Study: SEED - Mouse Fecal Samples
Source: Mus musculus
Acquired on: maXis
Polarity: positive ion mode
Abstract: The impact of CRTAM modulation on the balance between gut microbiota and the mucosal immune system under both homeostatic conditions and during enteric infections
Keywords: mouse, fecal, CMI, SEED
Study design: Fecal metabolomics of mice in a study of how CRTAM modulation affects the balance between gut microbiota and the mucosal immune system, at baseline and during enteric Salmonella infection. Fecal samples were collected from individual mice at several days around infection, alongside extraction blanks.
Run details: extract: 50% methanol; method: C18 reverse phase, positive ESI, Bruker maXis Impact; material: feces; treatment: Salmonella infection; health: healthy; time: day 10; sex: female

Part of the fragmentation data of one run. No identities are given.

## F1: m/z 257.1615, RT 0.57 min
[198.1137, 100],
[229.0513, 34],
[116.0713, 16],
[197.1287, 15],
[126.0564, 9],
[227.0729, 9],
[205.0495, 8],
[199.1159, 8],
[177.0563, 7],
[70.0672, 7],
[84.0821, 6],
[196.0994, 6],
[152.1096, 5],
[114.0546, 5]

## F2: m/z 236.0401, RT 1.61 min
[162.0558, 100],
[144.0440, 27],
[163.0588, 17],
[116.0510, 15],
[134.0598, 13],
[220.0278, 13],
[202.0193, 12],
[206.0114, 12],
[174.0242, 9],
[107.0483, 8],
[192.0331, 7],
[106.0648, 6],
[224.0201, 6],
[184.0079, 5]

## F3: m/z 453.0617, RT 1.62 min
[246.0093, 100],
[282.0291, 98],
[264.0187, 89],
[202.0205, 35],
[238.0406, 24],
[162.0569, 19],
[220.0309, 14],
[265.0211, 12],
[247.0119, 10],
[230.0423, 10],
[256.0469, 9],
[208.0618, 9],
[300.0361, 9],
[206.0139, 7]

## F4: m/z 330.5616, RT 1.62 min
[162.0559, 100],
[264.0189, 26],
[282.0295, 22],
[246.0079, 19],
[202.0180, 14],
[220.0295, 10],
[190.0511, 8],
[163.0600, 8],
[238.0395, 7],
[134.0623, 6],
[316.1209, 5],
[174.0220, 5],
[206.0131, 5],
[200.0031, 4]

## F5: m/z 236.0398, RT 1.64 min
[162.0562, 100],
[144.0450, 33],
[134.0623, 15],
[202.0189, 15],
[220.0298, 13],
[192.0332, 11],
[116.0507, 10],
[206.0122, 9],
[174.0243, 8],
[218.0119, 8],
[184.0057, 8],
[163.0616, 7],
[145.0495, 7],
[172.0094, 5]

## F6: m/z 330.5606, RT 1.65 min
[162.0556, 100],
[246.0077, 29],
[264.0188, 23],
[282.0310, 20],
[202.0174, 17],
[163.0594, 11],
[220.0291, 10],
[238.0402, 10],
[316.1156, 8],
[144.0457, 7],
[174.0235, 7],
[184.0086, 6],
[200.0021, 6],
[192.0369, 5]

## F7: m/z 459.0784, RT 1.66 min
[252.0237, 100],
[162.0561, 86],
[411.0773, 56],
[393.0678, 55],
[439.0697, 46],
[394.0698, 21],
[230.0421, 18],
[383.0805, 17],
[365.0724, 14],
[253.0264, 14],
[412.0777, 14],
[264.0207, 10],
[347.0678, 10],
[395.0809, 9]

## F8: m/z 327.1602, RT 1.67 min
[162.0554, 100],
[285.1133, 34],
[271.0959, 33],
[297.1145, 30],
[239.0716, 30],
[246.0071, 28],
[233.0382, 27],
[246.0444, 25],
[282.0284, 22],
[327.1573, 22],
[264.0122, 21],
[202.0186, 19],
[211.0745, 19],
[261.0312, 19]

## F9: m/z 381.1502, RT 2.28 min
[234.1242, 100],
[260.1015, 13],
[235.1277, 12],
[110.0709, 7],
[379.1803, 6],
[84.0817, 6],
[295.1942, 5],
[173.1259, 5],
[86.0347, 5],
[140.0688, 4],
[141.0651, 4],
[342.1322, 4],
[70.0663, 4],
[232.1089, 4]

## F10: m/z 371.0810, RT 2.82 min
[205.0182, 100],
[223.0283, 92],
[187.0074, 43],
[241.0394, 37],
[224.0315, 11],
[206.0216, 10],
[197.1286, 8],
[196.1439, 7],
[86.0974, 5],
[242.0428, 5],
[188.0095, 5],
[110.0718, 4],
[129.0661, 4],
[321.0718, 4]

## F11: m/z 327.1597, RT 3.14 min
[250.1089, 100],
[222.1114, 50],
[164.0705, 44],
[271.0958, 43],
[274.1096, 41],
[178.1231, 39],
[239.0693, 38],
[292.1194, 38],
[224.1285, 36],
[297.1112, 32],
[136.0751, 32],
[249.1224, 31],
[166.0502, 24],
[122.0602, 22]

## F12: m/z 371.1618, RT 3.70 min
[371.1599, 100],
[369.2253, 15],
[241.0974, 15],
[353.1486, 13],
[110.0695, 11],
[120.0814, 10],
[135.1178, 7],
[301.1192, 7],
[84.0814, 7],
[147.0785, 7],
[133.1020, 6],
[211.1446, 6],
[137.1340, 5],
[182.0924, 5]

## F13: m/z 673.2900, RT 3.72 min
[673.2867, 100],
[344.1741, 64],
[641.2574, 52],
[642.2614, 29],
[343.1660, 27],
[501.1858, 23],
[345.1757, 17],
[361.1148, 17],
[548.2051, 16],
[469.2618, 13],
[502.1920, 12],
[204.0657, 11],
[120.0808, 9],
[393.1453, 9]

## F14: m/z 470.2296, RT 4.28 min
[345.1438, 100],
[346.1494, 19],
[180.1052, 9],
[158.1185, 9],
[468.2981, 8],
[467.2857, 6],
[428.2975, 5],
[451.3313, 5],
[156.0770, 5],
[105.0702, 4],
[347.1495, 4],
[185.1303, 4],
[95.0854, 4],
[421.2821, 4]

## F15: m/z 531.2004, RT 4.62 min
[142.9386, 100],
[341.2425, 37],
[531.1995, 33],
[228.1606, 17],
[529.3083, 17],
[411.2495, 13],
[297.2178, 12],
[415.3264, 9],
[528.2946, 8],
[210.1518, 8],
[169.1358, 7],
[240.1984, 6],
[175.1476, 6],
[159.1171, 6]

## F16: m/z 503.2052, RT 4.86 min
[142.9399, 100],
[383.2597, 14],
[107.0871, 10],
[159.1196, 10],
[500.2989, 9],
[144.9360, 9],
[384.2636, 7],
[501.3071, 6],
[110.0733, 6],
[423.2505, 5],
[189.1660, 5],
[486.3065, 5],
[199.1118, 5],
[171.1182, 5]

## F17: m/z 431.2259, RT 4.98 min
[431.2259, 100],
[355.2677, 7],
[337.2505, 7],
[159.1176, 6],
[121.1007, 5],
[161.1303, 5],
[119.0863, 5],
[95.0870, 4],
[173.1340, 4],
[109.1021, 4],
[133.1027, 4],
[81.0730, 4],
[134.0296, 4],
[224.1022, 3]

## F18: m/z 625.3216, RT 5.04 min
[622.0284, 100],
[623.0306, 29],
[540.0060, 14],
[477.9899, 6],
[558.0162, 5],
[475.9963, 3],
[455.9879, 3],
[393.9715, 3],
[541.0085, 3],
[413.9776, 3],
[331.9533, 2],
[415.9755, 2],
[500.2392, 2],
[464.2146, 1]

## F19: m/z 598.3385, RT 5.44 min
[162.0555, 100],
[208.0611, 55],
[190.0508, 45],
[146.0605, 21],
[209.0643, 9],
[163.0574, 9],
[555.2687, 9],
[573.2812, 8],
[180.1026, 8],
[355.2631, 7],
[192.0662, 6],
[191.0535, 5],
[310.2763, 4],
[371.2568, 3]

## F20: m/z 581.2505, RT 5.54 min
[142.9395, 100],
[581.2524, 92],
[461.3038, 30],
[146.0617, 20],
[337.2367, 18],
[462.3008, 10],
[421.3129, 7],
[579.3375, 7],
[174.0558, 7],
[353.1973, 7],
[192.0605, 7],
[161.1334, 6],
[163.1503, 5],
[121.1009, 5]

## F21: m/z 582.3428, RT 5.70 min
[146.0604, 100],
[174.0556, 60],
[192.0658, 55],
[147.0646, 12],
[142.9385, 9],
[193.0696, 9],
[175.0596, 8],
[355.2586, 7],
[128.0500, 5],
[579.3597, 4],
[356.2698, 4],
[451.0767, 4],
[548.2608, 4],
[127.0408, 4]

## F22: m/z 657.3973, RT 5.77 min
[657.3962, 100],
[481.3659, 34],
[482.3678, 12],
[575.2343, 7],
[593.2435, 4],
[199.0221, 4],
[217.0327, 3],
[576.2385, 3],
[611.2561, 3],
[483.3687, 2],
[594.2459, 1],
[612.2576, 1],
[495.2818, 1],
[477.2695, 1]

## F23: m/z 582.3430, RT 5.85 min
[146.0606, 100],
[174.0556, 68],
[192.0653, 44],
[147.0645, 14],
[355.2627, 8],
[299.2593, 8],
[193.0687, 7],
[162.0562, 6],
[142.9394, 6],
[579.3565, 6],
[175.0563, 5],
[283.0211, 5],
[159.1167, 4],
[401.2096, 4]

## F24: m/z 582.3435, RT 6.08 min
[146.0608, 100],
[192.0661, 84],
[174.0557, 69],
[355.2653, 62],
[356.2682, 18],
[147.0643, 14],
[175.0585, 11],
[193.0686, 11],
[128.0502, 4],
[142.9393, 4],
[247.1700, 3],
[245.1543, 3],
[337.2558, 3],
[159.1178, 3]

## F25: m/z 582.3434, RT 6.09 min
[146.0607, 100],
[355.2633, 73],
[192.0660, 73],
[174.0553, 69],
[356.2675, 20],
[147.0648, 12],
[193.0691, 8],
[175.0578, 8],
[245.1548, 5],
[563.3263, 5],
[247.1671, 4],
[199.1487, 4],
[545.3228, 4],
[145.1012, 3]

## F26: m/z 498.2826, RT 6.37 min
[313.2744, 100],
[314.2795, 22],
[155.0115, 19],
[326.2691, 13],
[360.2142, 13],
[495.3466, 11],
[95.0860, 10],
[88.0409, 9],
[135.1166, 7],
[261.1813, 7],
[479.3172, 6],
[495.2993, 6],
[496.3109, 6],
[173.0242, 5]

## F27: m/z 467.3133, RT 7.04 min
[467.3135, 100],
[317.2447, 12],
[465.2952, 5],
[318.2482, 4],
[339.2204, 2],
[357.2317, 2],
[149.0989, 1],
[321.2137, 1],
[464.3051, 1]

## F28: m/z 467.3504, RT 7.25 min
[467.3504, 100],
[177.1648, 10],
[95.0870, 9],
[219.1724, 9],
[121.1010, 9],
[175.1481, 8],
[189.1652, 8],
[147.1148, 8],
[409.3502, 7],
[107.0874, 7],
[109.1036, 6],
[207.1762, 5],
[410.3528, 5],
[135.1169, 5]

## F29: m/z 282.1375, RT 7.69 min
[222.1149, 100],
[252.1263, 54],
[215.1073, 42],
[207.0918, 31],
[231.1197, 29],
[208.1008, 27],
[214.0999, 24],
[223.1212, 24],
[229.1227, 18],
[243.1208, 15],
[221.1061, 13],
[216.1165, 12],
[202.1002, 10],
[194.0859, 6]

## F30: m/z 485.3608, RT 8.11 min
[485.3603, 100],
[483.3633, 3],
[426.2939, 2]

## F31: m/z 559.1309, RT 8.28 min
[559.1344, 100],
[90.9768, 6],
[128.9573, 6],
[501.3565, 5]

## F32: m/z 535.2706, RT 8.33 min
[535.2704, 100],
[507.2769, 12],
[447.2221, 9],
[509.2988, 7],
[123.0409, 6],
[508.2846, 6],
[533.3547, 5],
[435.2673, 5],
[434.2600, 4]

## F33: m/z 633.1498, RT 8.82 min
[633.1487, 100],
[329.2433, 9],
[357.0682, 5],
[355.0714, 5],
[629.6064, 3],
[237.1132, 3],
[356.0723, 3],
[630.4678, 2],
[225.0562, 2],
[631.3388, 2],
[368.3722, 2],
[301.0665, 2],
[630.6016, 2],
[631.5231, 2]

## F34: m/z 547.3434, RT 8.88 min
[547.3372, 100],
[545.3597, 42],
[298.3508, 37],
[184.8890, 28]

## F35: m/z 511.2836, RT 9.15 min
[142.9396, 100],
[256.2647, 11],
[283.2645, 8],
[184.8902, 7],
[144.9348, 6],
[509.2749, 6],
[511.2877, 5],
[160.9502, 4]

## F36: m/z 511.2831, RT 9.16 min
[142.9388, 100],
[283.2654, 12],
[256.2652, 12],
[184.8886, 5],
[144.9359, 4],
[224.8859, 3],
[121.1011, 3],
[509.2569, 3]

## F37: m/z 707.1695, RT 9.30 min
[707.1687, 100],
[427.3165, 5],
[401.3032, 3],
[184.8896, 3],
[216.9225, 3],
[185.8904, 2],
[428.3071, 2],
[282.0536, 2],
[226.9520, 2],
[184.0752, 2]

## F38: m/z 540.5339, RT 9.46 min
[540.5353, 100],
[256.2647, 97],
[311.2946, 63],
[284.2926, 33],
[282.2805, 27],
[283.2627, 25],
[200.9547, 19],
[312.2983, 15],
[257.2682, 13],
[285.2966, 10],
[184.8891, 7],
[538.5889, 7],
[537.6140, 6],
[274.2749, 6]

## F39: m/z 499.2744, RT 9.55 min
[499.2770, 100],
[158.9651, 14],
[90.9772, 12],
[226.9516, 11],
[184.8901, 8],
[497.3757, 7],
[320.8649, 5],
[252.8756, 5],
[455.3163, 5],
[497.2696, 5],
[219.1418, 4]

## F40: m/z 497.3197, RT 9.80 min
[429.3316, 100],
[430.3355, 29],
[494.5620, 10],
[158.9650, 9],
[90.9775, 9],
[184.8903, 7],
[226.9522, 7],
[495.5710, 5],
[187.0359, 4],
[123.0411, 3],
[495.2977, 3],
[318.7930, 2]

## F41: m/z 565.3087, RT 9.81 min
[429.3326, 100],
[430.3341, 27],
[282.2823, 26],
[310.3155, 21],
[226.9543, 14],
[299.3024, 9],
[283.2832, 9],
[281.2971, 8],
[158.9648, 7],
[311.3127, 7],
[309.3282, 6],
[563.3807, 4],
[563.3120, 4],
[184.8908, 4]

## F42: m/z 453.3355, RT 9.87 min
[187.0373, 100],
[184.8884, 24],
[453.3349, 12],
[188.0394, 10],
[104.9951, 10],
[397.3032, 9],
[90.9775, 8],
[119.0113, 8],
[181.0851, 7],
[252.8757, 6],
[385.3056, 5],
[451.2018, 5],
[158.9632, 5],
[435.2130, 4]

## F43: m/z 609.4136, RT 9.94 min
[609.4108, 100],
[200.9528, 77],
[283.2633, 17],
[606.6919, 17],
[184.8911, 13],
[336.9321, 12],
[226.9538, 12],
[607.4121, 11],
[90.9771, 11],
[216.9203, 9],
[158.9657, 7],
[206.8931, 7],
[218.9263, 6]

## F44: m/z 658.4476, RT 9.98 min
[658.4415, 100],
[216.9239, 19],
[226.9522, 19],
[158.9655, 16],
[200.9510, 12],
[90.9780, 10],
[184.8908, 6],
[218.9222, 6],
[80.9472, 6],
[320.8670, 6],
[388.8563, 5],
[164.9204, 5],
[252.8814, 4]

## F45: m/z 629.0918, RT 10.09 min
[629.0932, 100],
[627.4938, 24],
[232.1343, 15],
[90.9785, 11],
[226.9525, 11],
[200.9527, 7],
[218.9186, 7],
[158.9670, 7],
[216.9245, 6],
[626.4885, 5],
[627.4089, 5],
[443.3532, 4]

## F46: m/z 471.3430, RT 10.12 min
[471.3410, 100],
[104.9932, 70],
[411.3197, 13],
[200.9547, 11],
[216.9224, 7],
[469.3842, 5],
[469.3045, 4],
[64.9764, 4],
[90.9769, 4]

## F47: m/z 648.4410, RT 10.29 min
[648.4400, 100],
[226.9543, 10],
[216.9220, 7],
[158.9644, 5],
[218.9193, 5],
[646.4990, 4],
[645.4902, 3],
[646.5375, 3],
[320.8639, 3],
[252.8745, 3],
[617.4624, 3],
[645.5458, 3],
[237.1097, 3],
[587.5345, 2]

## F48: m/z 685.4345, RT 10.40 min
[685.4356, 100],
[682.4623, 36],
[682.1299, 28],
[682.7975, 25],
[683.1293, 16],
[226.9513, 11],
[216.9245, 9],
[683.4565, 8],
[158.9639, 6],
[90.9778, 4],
[683.6365, 4],
[683.7997, 4],
[218.9159, 3],
[683.5642, 3]

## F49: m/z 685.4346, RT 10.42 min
[685.4371, 100],
[682.4655, 72],
[682.7971, 40],
[682.1293, 36],
[226.9518, 33],
[683.1343, 24],
[216.9244, 21],
[683.4534, 10],
[158.9629, 8],
[218.9171, 4],
[200.9508, 4],
[683.8059, 4],
[251.1276, 3],
[206.8943, 3]

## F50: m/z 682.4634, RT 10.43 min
[682.4636, 100],
[226.9525, 43],
[216.9220, 39],
[218.9221, 14],
[679.4599, 13],
[200.9518, 9],
[158.9646, 9],
[311.2957, 7],
[420.8904, 5],
[343.2150, 4],
[495.2767, 4],
[333.2137, 4],
[680.6208, 4]

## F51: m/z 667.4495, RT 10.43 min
[667.4512, 100],
[311.2953, 80],
[226.9534, 59],
[312.2982, 32],
[158.9643, 26],
[200.9516, 19],
[90.9789, 8],
[216.9237, 8],
[362.9301, 7],
[283.2649, 7],
[664.4725, 6],
[313.2996, 5],
[226.9194, 5],
[665.4147, 5]

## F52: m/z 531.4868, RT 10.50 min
[531.4853, 100],
[158.9645, 10],
[90.9780, 6],
[226.9529, 3],
[200.9516, 2],
[529.4092, 2],
[132.9883, 1],
[190.9256, 1],
[64.9787, 1],
[135.0037, 1],
[529.2567, 1],
[120.9895, 1],
[191.0315, 1]

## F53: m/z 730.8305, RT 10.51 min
[730.8298, 100],
[226.9532, 56],
[686.4400, 41],
[158.9642, 19],
[687.4380, 15],
[320.8702, 11],
[216.9234, 9],
[362.9243, 8],
[727.5731, 8],
[343.2263, 6],
[206.8936, 6]

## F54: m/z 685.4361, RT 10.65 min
[685.4355, 100],
[226.9523, 27],
[216.9238, 22],
[218.9217, 9],
[158.9630, 6],
[618.5203, 4],
[90.9764, 4],
[617.5103, 4],
[683.5427, 3],
[284.9115, 3],
[228.9557, 3],
[352.8985, 2],
[682.4647, 2]

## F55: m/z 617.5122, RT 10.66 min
[617.5108, 100],
[540.0050, 36],
[226.9531, 34],
[321.2389, 25],
[216.9231, 25],
[615.5757, 24],
[455.9884, 15],
[475.9962, 15],
[615.4994, 14],
[415.9716, 11],
[477.9893, 10],
[322.2450, 10],
[393.9692, 10],
[558.0188, 10]

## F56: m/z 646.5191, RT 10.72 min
[232.1342, 100],
[233.1391, 18],
[204.1016, 13],
[226.9544, 7],
[216.9224, 7],
[646.5245, 7],
[643.5319, 6],
[217.1084, 4],
[644.5999, 3],
[644.5275, 3],
[630.4810, 3],
[643.6002, 3],
[205.1014, 3],
[218.9220, 2]

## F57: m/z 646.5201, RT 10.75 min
[232.1331, 100],
[226.9525, 19],
[233.1395, 17],
[216.9250, 15],
[204.1041, 14],
[158.9652, 13],
[646.5143, 10],
[644.5225, 7],
[644.6089, 6],
[630.4915, 6],
[643.6063, 5],
[643.5377, 5],
[295.1552, 5],
[206.8985, 4]

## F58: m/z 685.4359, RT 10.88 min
[685.4355, 100]

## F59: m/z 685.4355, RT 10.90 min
[685.4356, 100]

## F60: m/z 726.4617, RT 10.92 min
[685.4355, 100],
[686.4389, 49],
[687.4425, 11],
[688.4453, 2]

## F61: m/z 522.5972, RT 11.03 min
[522.5970, 100],
[481.2876, 11],
[90.9774, 8],
[158.9651, 7],
[520.3465, 5],
[148.9341, 5],
[465.2521, 5],
[209.0780, 4],
[520.5828, 4],
[181.0834, 4],
[216.9233, 4],
[237.1083, 4],
[519.2896, 4],
[163.0740, 3]

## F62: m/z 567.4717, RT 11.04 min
[567.4734, 100],
[226.9512, 36],
[564.6093, 34],
[158.9655, 21],
[565.6087, 15],
[90.9781, 10],
[267.2696, 7],
[284.2977, 7],
[312.3314, 6],
[565.3364, 4],
[311.2955, 4],
[237.1151, 3],
[310.3081, 3],
[565.4819, 3]

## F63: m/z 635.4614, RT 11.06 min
[567.4742, 100],
[226.9510, 67],
[568.4797, 37],
[158.9648, 32],
[283.2646, 26],
[311.2941, 11],
[633.4488, 10],
[90.9766, 10],
[569.4781, 9],
[232.1376, 7],
[633.1450, 5],
[312.3028, 4],
[181.0842, 4],
[284.2629, 4]

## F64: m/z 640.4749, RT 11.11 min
[232.1340, 100],
[283.2630, 30],
[311.2947, 25],
[204.1040, 23],
[233.1381, 15],
[226.9505, 8],
[640.4737, 8],
[312.2951, 7],
[200.9523, 6],
[638.6052, 6],
[284.2716, 5],
[217.1132, 5],
[295.1507, 4],
[158.9612, 4]

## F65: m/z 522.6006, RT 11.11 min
[522.5959, 100],
[237.1118, 7],
[158.9649, 6],
[481.2874, 5],
[235.1260, 4],
[123.0430, 4],
[216.9229, 4],
[520.5802, 3],
[218.9187, 3],
[181.0489, 3],
[277.1403, 3],
[293.1365, 3],
[298.3444, 2],
[323.1466, 2]

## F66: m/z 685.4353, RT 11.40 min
[685.4352, 100],
[226.9524, 3],
[216.9243, 3],
[559.5187, 3],
[683.4228, 2],
[158.9608, 2],
[683.6309, 1],
[123.0435, 1],
[683.5659, 1],
[294.9420, 1]

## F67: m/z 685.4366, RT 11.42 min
[685.4355, 100],
[216.9224, 5],
[226.9510, 4],
[683.6231, 3],
[158.9631, 2],
[343.2230, 2],
[218.9188, 2],
[683.4413, 1],
[123.0427, 1],
[559.5179, 1],
[683.3783, 1],
[682.4492, 1],
[682.5684, 1],
[682.6252, 1]

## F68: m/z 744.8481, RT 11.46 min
[676.5891, 100],
[744.8405, 67],
[677.5915, 39],
[200.9513, 16],
[336.9267, 11],
[226.9523, 10],
[216.9220, 9],
[698.5668, 7],
[742.5754, 7],
[678.5867, 6],
[609.4831, 5],
[270.9794, 5],
[309.1686, 4],
[195.1004, 4]

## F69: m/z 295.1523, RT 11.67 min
[90.9775, 100],
[158.9647, 40],
[237.1128, 24],
[179.0684, 19],
[226.9517, 13],
[235.0991, 10],
[293.1381, 9],
[295.1503, 7],
[123.0425, 6],
[221.1150, 6],
[156.9875, 5],
[186.2233, 5]

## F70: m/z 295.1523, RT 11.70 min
[90.9776, 100],
[158.9646, 32],
[179.0676, 26],
[237.1110, 12],
[235.0922, 8],
[123.0415, 6],
[293.1389, 6],
[235.1337, 5],
[165.0521, 5],
[226.9588, 5]

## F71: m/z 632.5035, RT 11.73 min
[632.5031, 100],
[226.9530, 70],
[158.9647, 22],
[202.1263, 12],
[616.4744, 10],
[90.9776, 8],
[362.9257, 8],
[366.2079, 7],
[151.0742, 6],
[349.1816, 5],
[617.4796, 4],
[367.2139, 3],
[137.0590, 3],
[350.1844, 3]

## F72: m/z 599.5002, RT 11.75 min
[599.5016, 100],
[596.5964, 14],
[303.2323, 9],
[312.3270, 7],
[226.9529, 7],
[319.2596, 6],
[158.9651, 6],
[597.6023, 5],
[311.2935, 5],
[596.5082, 4],
[123.0399, 4],
[340.3564, 3],
[90.9758, 3],
[597.5095, 3]

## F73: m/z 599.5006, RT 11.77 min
[599.5016, 100],
[596.5983, 12],
[596.5048, 11],
[303.2294, 8],
[311.2967, 8],
[319.2624, 8],
[312.3276, 7],
[226.9512, 7],
[158.9656, 5],
[597.5971, 5],
[200.9537, 4],
[283.2636, 3],
[340.3612, 3],
[304.2374, 3]

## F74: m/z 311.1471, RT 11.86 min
[309.1653, 100],
[309.3297, 88],
[251.1270, 72],
[311.1500, 59],
[123.0450, 53],
[97.0657, 37]

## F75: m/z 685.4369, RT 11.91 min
[685.4363, 100],
[216.9239, 5],
[683.4299, 4],
[226.9535, 3],
[683.6223, 2],
[683.3514, 2],
[158.9621, 2],
[137.0630, 2],
[90.9732, 2],
[355.1537, 1],
[343.2192, 1],
[123.0401, 1],
[209.0780, 1]

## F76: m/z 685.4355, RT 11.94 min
[685.4378, 100],
[226.9502, 5],
[216.9242, 3],
[683.6355, 3],
[158.9653, 3],
[683.4332, 3],
[90.9782, 2],
[218.9223, 2],
[137.0568, 1],
[123.0399, 1],
[132.9871, 1],
[683.5472, 1],
[156.9852, 1],
[231.0660, 1]

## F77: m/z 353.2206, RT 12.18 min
[230.1406, 100],
[148.0876, 62],
[124.0879, 28],
[231.1422, 11],
[90.9779, 8],
[231.1239, 6],
[254.1399, 5],
[149.0878, 5],
[189.1132, 3],
[295.1613, 3]

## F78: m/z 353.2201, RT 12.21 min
[230.1404, 100],
[148.0871, 52],
[231.1401, 19],
[124.0878, 17],
[149.0910, 7],
[172.0899, 6],
[254.1427, 6],
[158.9631, 4],
[213.1160, 4],
[80.9508, 4]
